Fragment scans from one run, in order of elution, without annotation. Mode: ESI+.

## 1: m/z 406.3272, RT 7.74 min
124.1049   6.1%, 125.0010   12.5%, 184.0159   5.6%, 184.0737   100.0%, 185.0861   5.6%
245.1221   6.1%, 264.2318   12.8%, 264.2679   39.2%, 265.2720   14.3%, 278.2884   14.9%

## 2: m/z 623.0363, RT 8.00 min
331.9545   11.5%, 393.9684   19.8%, 413.9750   18.8%, 455.9926   23.7%, 475.9925   24.3%
477.9880   42.9%, 540.0031   93.6%, 541.0208   13.9%, 558.0157   38.8%, 623.0300   100.0%

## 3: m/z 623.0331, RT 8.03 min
393.9778   23.9%, 413.9768   16.5%, 415.9649   16.8%, 455.9935   18.3%, 475.9780   16.2%
475.9962   17.3%, 477.9916   47.9%, 540.0059   100.0%, 558.0170   31.8%, 623.0257   78.7%

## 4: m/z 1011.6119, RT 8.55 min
158.9589   49.8%, 184.0749   47.8%, 216.9243   71.6%, 226.9450   100.0%, 394.8981   40.2%
396.8817   39.0%, 421.2177   44.9%, 733.4388   39.9%, 810.5927   65.0%, 811.6052   41.9%

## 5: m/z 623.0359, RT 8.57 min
226.9516   15.7%, 331.9566   22.6%, 393.9724   39.0%, 415.9739   15.5%, 455.9763   22.2%
475.9954   31.3%, 477.9906   41.9%, 540.0062   100.0%, 558.0258   34.0%, 623.0343   87.6%

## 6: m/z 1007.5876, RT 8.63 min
218.9157   3.2%, 937.5623   3.6%, 939.3331   3.7%, 939.4197   6.6%, 939.5981   100.0%
940.4152   3.0%, 940.5231   16.6%, 940.5995   63.9%, 941.5975   15.6%, 942.6108   5.5%

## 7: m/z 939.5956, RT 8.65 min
135.0107   0.5%, 200.9559   1.3%, 219.1773   0.7%, 226.9503   1.8%, 301.1809   0.6%
661.3828   0.7%, 662.4178   1.1%, 937.4606   0.6%, 937.5807   2.6%, 939.5975   100.0%

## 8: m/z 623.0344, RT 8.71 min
216.9195   13.8%, 226.9519   15.8%, 393.9707   22.0%, 413.9677   19.6%, 455.9863   15.7%
475.9926   26.2%, 477.9930   42.7%, 540.0050   73.4%, 558.0199   37.4%, 623.0286   100.0%

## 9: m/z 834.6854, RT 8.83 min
146.9841   22.4%, 158.9624   10.2%, 184.0369   16.3%, 184.0727   100.0%, 185.0790   18.8%
200.9440   13.5%, 216.9248   11.3%, 226.9502   27.8%, 654.6047   29.5%, 778.5867   17.3%

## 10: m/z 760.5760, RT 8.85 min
135.0022   4.1%, 184.0719   100.0%, 185.0754   7.5%, 216.9209   8.9%, 218.9163   4.6%
226.9484   20.9%, 294.9529   3.1%, 352.8989   4.1%, 421.2264   10.2%, 422.8762   3.4%

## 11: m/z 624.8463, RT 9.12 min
158.9636   7.2%, 216.9248   11.3%, 226.9501   16.7%, 393.9734   5.2%, 455.9793   4.8%
475.9937   4.3%, 540.0038   12.2%, 558.0104   4.8%, 622.0315   100.0%, 623.0273   17.3%

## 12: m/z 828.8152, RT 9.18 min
135.0048   13.7%, 158.9660   19.0%, 184.0736   43.4%, 200.9528   14.3%, 216.9213   49.1%
218.9177   29.1%, 226.9490   100.0%, 294.9376   15.9%, 352.8965   18.3%, 420.8864   13.8%

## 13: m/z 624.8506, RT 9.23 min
158.9646   17.4%, 216.9229   16.8%, 218.9198   9.3%, 226.9509   16.8%, 455.9835   4.8%
477.9735   5.4%, 540.0084   31.3%, 558.0228   5.3%, 622.0319   100.0%, 623.0275   25.4%

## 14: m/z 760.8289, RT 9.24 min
135.0034   17.5%, 158.9605   35.4%, 184.0729   90.0%, 200.9492   14.9%, 216.9197   54.2%
218.9204   15.1%, 226.9525   100.0%, 352.9008   20.2%, 362.9192   13.6%, 421.2281   19.7%

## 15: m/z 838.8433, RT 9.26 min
135.0030   13.7%, 146.9819   23.3%, 158.9622   16.0%, 200.9485   11.5%, 206.8995   11.6%
216.9223   22.4%, 226.9498   100.0%, 294.9348   20.0%, 362.9308   24.6%, 430.9138   23.5%

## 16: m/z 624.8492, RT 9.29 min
158.9640   11.1%, 216.9238   22.5%, 218.9200   6.6%, 226.9492   28.2%, 455.9844   6.1%
475.9948   5.0%, 477.9860   8.6%, 539.9966   19.3%, 622.0285   100.0%, 623.0360   22.3%

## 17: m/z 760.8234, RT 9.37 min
158.9621   27.0%, 184.0726   50.6%, 200.9492   20.9%, 216.9240   50.8%, 218.8942   11.2%
218.9206   27.9%, 226.9510   100.0%, 352.8913   9.3%, 420.8882   11.3%, 421.2218   34.6%

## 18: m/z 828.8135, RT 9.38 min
158.9639   22.3%, 184.0736   25.1%, 200.9520   16.8%, 216.9233   67.0%, 218.9132   12.1%
226.9510   100.0%, 352.8990   29.1%, 362.9384   10.5%, 420.8861   25.1%, 421.2296   15.0%

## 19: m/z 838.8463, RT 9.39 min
135.0041   14.1%, 158.9652   25.0%, 216.9247   27.5%, 218.9224   6.9%, 226.9496   100.0%
294.9435   8.7%, 362.9194   20.4%, 371.0780   6.5%, 430.9167   14.3%, 498.9122   8.0%

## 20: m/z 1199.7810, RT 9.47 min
226.9398   5.8%, 260.9381   2.7%, 270.9693   4.4%, 465.2211   2.9%, 489.8824   2.4%
790.7261   2.3%, 811.5789   2.7%, 1197.6047   7.4%, 1197.7587   33.6%, 1199.7767   100.0%

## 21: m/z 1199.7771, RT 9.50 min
731.3018   0.9%, 732.3604   1.0%, 1197.6669   2.9%, 1197.7527   10.7%, 1199.7784   100.0%

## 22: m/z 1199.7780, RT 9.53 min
226.9520   4.2%, 230.9317   1.3%, 785.3736   2.1%, 1197.5146   1.4%, 1197.6517   2.6%
1197.7550   5.5%, 1199.7750   100.0%

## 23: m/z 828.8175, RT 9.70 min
135.0015   8.1%, 158.9651   22.2%, 200.9487   8.7%, 216.9229   38.0%, 218.9225   22.3%
226.9497   100.0%, 294.9421   7.2%, 352.8985   21.0%, 362.9295   9.0%, 430.9112   14.6%

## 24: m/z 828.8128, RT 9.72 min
135.0036   9.0%, 158.9589   8.5%, 184.0711   11.2%, 216.9216   43.4%, 218.9236   12.4%
226.9503   100.0%, 294.9355   9.3%, 352.8960   13.9%, 362.9204   17.8%, 420.8881   16.1%

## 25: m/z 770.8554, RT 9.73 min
135.0057   4.2%, 158.9668   17.7%, 200.9466   5.5%, 216.9239   13.4%, 218.9208   4.3%
226.9104   12.0%, 226.9523   100.0%, 270.9695   8.7%, 294.9322   5.3%, 362.9305   8.7%

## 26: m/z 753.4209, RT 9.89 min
158.9630   6.4%, 216.9199   5.7%, 226.9222   3.9%, 226.9511   14.4%, 421.2346   6.6%
685.2604   3.5%, 685.3193   5.8%, 685.4384   100.0%, 686.4343   50.1%, 687.4434   17.0%

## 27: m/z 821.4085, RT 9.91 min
157.0831   5.5%, 158.0984   4.1%, 216.9244   16.1%, 226.9507   21.4%, 421.2323   5.9%
685.3295   7.8%, 685.4332   100.0%, 686.3087   4.6%, 686.4288   57.4%, 687.4474   14.0%

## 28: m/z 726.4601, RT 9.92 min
226.9520   1.1%, 685.4315   100.0%, 686.4342   46.6%, 687.4404   10.9%, 688.4445   1.9%
703.4479   1.2%, 726.4576   1.6%

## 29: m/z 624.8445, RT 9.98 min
158.9627   38.9%, 216.9200   46.3%, 218.9223   15.3%, 226.9503   73.1%, 421.2314   15.6%
422.2329   10.1%, 475.9728   8.3%, 539.9984   13.8%, 622.0297   100.0%, 623.0215   24.1%

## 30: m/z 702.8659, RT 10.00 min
158.9630   37.4%, 190.9187   2.6%, 216.9182   9.9%, 226.8826   2.4%, 226.9499   100.0%
227.9467   4.2%, 294.9342   7.9%, 362.9287   11.5%, 365.1216   2.8%, 430.9041   4.6%

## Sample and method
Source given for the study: animalia
Mass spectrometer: maXis
Preparation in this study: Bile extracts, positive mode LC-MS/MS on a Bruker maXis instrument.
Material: bile
Method: positive mode LC-MS/MS, maXis
Study: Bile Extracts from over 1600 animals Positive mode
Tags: Bile Acids, Animals, Bile Salts
